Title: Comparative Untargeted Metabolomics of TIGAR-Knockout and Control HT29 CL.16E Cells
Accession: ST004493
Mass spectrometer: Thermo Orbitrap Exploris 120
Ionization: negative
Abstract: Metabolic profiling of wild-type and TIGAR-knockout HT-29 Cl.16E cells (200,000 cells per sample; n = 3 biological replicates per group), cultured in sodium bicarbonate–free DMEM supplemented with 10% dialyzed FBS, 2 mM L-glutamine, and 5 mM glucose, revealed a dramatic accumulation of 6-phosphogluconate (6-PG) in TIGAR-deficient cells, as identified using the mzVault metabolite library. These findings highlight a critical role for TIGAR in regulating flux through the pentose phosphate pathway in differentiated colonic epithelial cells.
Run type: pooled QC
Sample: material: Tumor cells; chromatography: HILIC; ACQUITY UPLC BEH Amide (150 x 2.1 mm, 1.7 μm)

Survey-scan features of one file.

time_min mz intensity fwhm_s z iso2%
0.60 136.999 4.1e5 1 - -
0.61 332.174 8.7e5 2 2 -
0.61 241.072 8.0e5 3 - -
0.61 275.169 6.6e5 2 - -
0.61 354.215 5.9e5 1 - -
0.61 303.200 4.5e5 2 - -
0.62 248.080 3.8e6 2 2 -
0.62 433.140 1.8e6 1 1 -
0.62 162.958 1.8e6 4 - -
0.62 96.960 7.2e5 3 - -
0.62 521.403 3.0e6 2 1 -
0.62 489.277 3.0e6 2 1 -
0.62 98.949 2.9e6 1 - -
0.62 86.007 1.8e6 1 - -
0.62 158.912 1.2e6 7 - -
0.62 91.040 1.0e6 30 - -
0.62 100.946 9.1e5 2 - -
0.62 692.123 8.1e5 2 1 -
0.62 241.049 6.3e5 2 - -
0.62 847.598 6.0e5 2 1 -
0.62 244.908 5.2e5 1 - -
0.62 246.905 4.6e5 1 - -
0.63 505.372 2.3e6 1 1 -
0.63 851.039 1.3e6 1 1 29
0.63 745.516 1.0e6 2 1 -
0.63 370.202 9.8e5 1 - -
0.63 481.172 8.3e5 2 - -
0.63 459.293 7.6e5 2 - -
0.63 433.214 7.5e5 2 - -
0.63 557.265 6.8e5 2 - -
0.63 349.241 6.7e5 2 - -
0.63 519.388 6.6e5 2 - -
0.63 475.324 6.5e5 2 - -
0.63 1027.009 6.0e5 1 - -
0.63 518.267 5.5e5 1 - -
0.63 80.917 5.2e5 38 - -
0.63 201.023 5.0e5 2 - -
0.63 833.584 5.0e5 1 - -
0.63 341.179 4.5e5 2 - -
0.63 487.324 4.1e5 1 - -
0.63 321.211 5.1e6 2 1 -
0.63 477.340 5.1e6 2 1 -
0.63 463.325 4.3e6 2 1 -
0.63 491.356 3.9e6 2 1 -
0.63 449.309 3.8e6 2 1 -
0.63 717.484 3.5e6 2 1 -
0.63 247.090 3.1e6 2 2 -
0.63 389.215 2.8e6 2 1 -
0.63 435.293 2.5e6 2 1 -
0.63 403.231 2.0e6 2 1 -
0.63 279.164 1.9e6 1 - -
0.63 534.263 1.8e6 1 - -
0.63 417.246 1.5e6 2 1 -
0.63 830.569 1.5e6 2 1 -
0.63 573.208 1.5e6 2 1 -
0.63 947.572 1.4e6 1 1 -
0.63 375.199 1.4e6 2 1 -
0.63 224.056 1.3e6 2 - -
0.63 604.400 1.2e6 2 - -
0.63 197.020 1.1e6 2 - -
0.63 739.438 1.1e6 1 - -
0.63 205.160 1.1e6 17 - -
0.63 255.088 1.0e6 28 - -
0.63 190.885 9.7e5 1 - -
0.63 495.188 9.5e5 2 - -
0.63 188.986 9.2e5 2 - -
0.63 489.341 8.7e5 1 - -
0.63 95.980 7.7e5 5 - -
0.63 361.184 7.2e5 2 - -
0.63 462.205 7.1e5 2 - -
0.63 478.200 6.8e5 1 - -
0.63 861.613 5.7e5 1 - -
0.63 310.060 5.6e5 2 - -
0.63 184.984 5.5e5 2 - -
0.63 632.432 5.5e5 1 - -
0.63 812.535 5.2e5 2 - -
0.63 365.236 5.1e5 1 - -
0.63 796.987 5.1e5 2 - -
0.63 925.619 5.0e5 1 - -
0.63 166.015 4.4e5 1 - -
0.63 237.117 4.3e5 1 - -
0.63 407.262 4.8e6 2 1 -
0.63 421.278 4.4e6 1 1 -
0.63 393.246 3.5e6 2 1 -
0.63 183.005 3.5e6 2 - -
0.63 172.991 2.8e6 2 - -
0.63 425.257 2.3e6 2 1 -
0.63 535.283 1.7e6 2 1 -
0.63 426.968 1.1e6 2 - -
0.63 192.981 1.0e6 2 - -
0.63 813.490 1.0e6 2 - -
0.63 373.055 9.9e5 2 - -
0.63 669.279 9.9e5 2 - -
0.63 266.148 9.8e5 2 - -
0.63 419.262 9.8e5 2 - -
0.63 459.230 9.1e5 2 - -
0.63 457.250 8.6e5 2 - -
0.63 619.020 8.2e5 2 - -
0.63 362.127 7.6e5 2 - -
0.63 547.319 7.2e5 1 - -
0.63 461.309 6.5e5 2 - -
0.63 85.029 5.8e5 35 - -
0.63 118.322 5.8e5 1 - -
0.63 432.278 5.7e5 1 - -
0.63 237.044 5.6e5 3 - -
0.63 433.278 5.5e5 1 - -
0.63 79.957 5.5e5 4 - -
0.63 445.278 5.3e5 1 - -
0.63 279.127 5.3e5 2 - -
0.63 439.189 5.2e5 2 - -
0.63 447.294 4.8e5 2 - -
0.63 100.934 4.1e5 2 - -
0.64 182.009 2.6e6 2 - -
0.64 240.083 2.6e6 2 2 -
0.64 96.960 2.4e6 4 - -
0.64 379.231 2.3e6 2 1 -
0.64 441.252 2.3e6 2 1 -
0.64 118.993 2.3e6 2 - -
0.64 249.150 1.7e6 4 - -
0.64 547.283 1.5e6 2 1 -
0.64 799.474 1.4e6 1 1 -
0.64 296.045 1.4e6 2 - -
0.64 333.153 1.3e6 2 - -
0.64 794.990 1.3e6 2 - -
0.64 405.246 1.3e6 2 - -
0.64 79.957 1.2e6 3 - -
0.64 791.535 1.2e6 2 1 -
0.64 391.230 1.1e6 2 - -
0.64 162.982 1.1e6 2 - -
0.64 469.284 8.9e5 2 - -
0.64 263.060 8.0e5 3 - -
0.64 122.976 8.0e5 2 - -
0.64 349.205 7.9e5 2 - -
0.64 458.258 7.0e5 2 - -
0.64 168.989 6.7e5 2 - -
0.64 678.452 6.4e5 2 - -
0.64 95.952 6.1e5 2 - -
0.64 342.049 5.0e5 2 - -
0.64 241.145 4.8e5 4 - -
0.64 239.075 4.6e5 2 - -
0.64 439.125 4.2e5 2 - -
0.64 84.800 4.2e5 1 - -
0.64 183.012 1.8e6 2 - -
0.64 651.376 1.7e6 1 1 -
0.64 887.016 1.7e6 2 1 70
0.64 637.360 1.5e6 1 - -
0.64 665.392 1.4e6 1 - -
0.64 203.087 1.4e6 3 - -
0.64 403.194 1.1e6 1 - -
0.64 365.215 9.8e5 2 - -
0.64 785.458 8.2e5 2 - -
0.64 904.620 6.6e5 2 1 -
0.64 251.060 5.0e5 4 - -
0.64 237.007 4.9e5 3 - -
0.64 377.215 4.9e5 2 - -
0.64 196.025 4.8e5 2 - -
0.64 206.997 4.4e5 2 - -
0.64 138.020 4.3e5 2 - -
0.65 233.075 1.5e6 2 - -
0.65 763.505 1.4e6 2 - -
0.65 777.520 1.3e6 2 1 -
0.65 351.199 1.1e6 2 - -
0.65 475.262 1.1e6 2 1 -
0.65 213.964 9.9e5 2 - -
0.65 979.493 8.3e5 1 1 -
0.65 876.589 8.1e5 2 1 -
0.65 326.055 7.9e5 2 - -
0.65 181.018 7.7e5 4 - -
0.65 425.109 7.6e5 2 - -
0.65 167.002 7.0e5 3 - -
0.65 623.344 6.3e5 1 - -
0.65 679.407 6.2e5 1 - -
0.65 411.093 6.1e5 2 - -
0.65 332.676 5.8e5 2 - -
0.65 650.421 5.1e5 2 - -
0.65 654.996 4.9e5 1 - -
0.65 225.007 4.8e5 1 - -
0.65 217.836 3.0e6 2 - -
0.65 323.169 2.9e6 2 1 -
0.65 226.830 2.3e6 2 - -
0.65 283.111 2.1e6 2 1 -
0.65 380.713 2.0e6 2 - -
0.65 692.325 1.9e6 3 1 -
0.65 72.589 1.7e6 1 - -
0.65 665.355 1.6e6 2 1 -
0.65 466.157 1.4e6 2 1 -
0.65 212.002 1.3e6 2 - -
0.65 277.145 1.3e6 2 - -
0.65 283.137 1.2e6 2 - -
0.65 223.028 1.0e6 3 - -
0.65 890.605 9.1e5 3 - -
0.65 269.122 8.0e5 2 - -
0.65 295.137 7.4e5 2 - -
0.65 965.477 7.0e5 1 - -
0.65 713.061 5.3e5 1 - -
0.65 211.036 5.1e5 3 - -
0.65 195.033 5.0e5 2 - -
0.65 993.508 4.7e5 1 - -
0.65 239.023 4.4e5 5 - -
0.65 261.813 4.2e5 3 - -
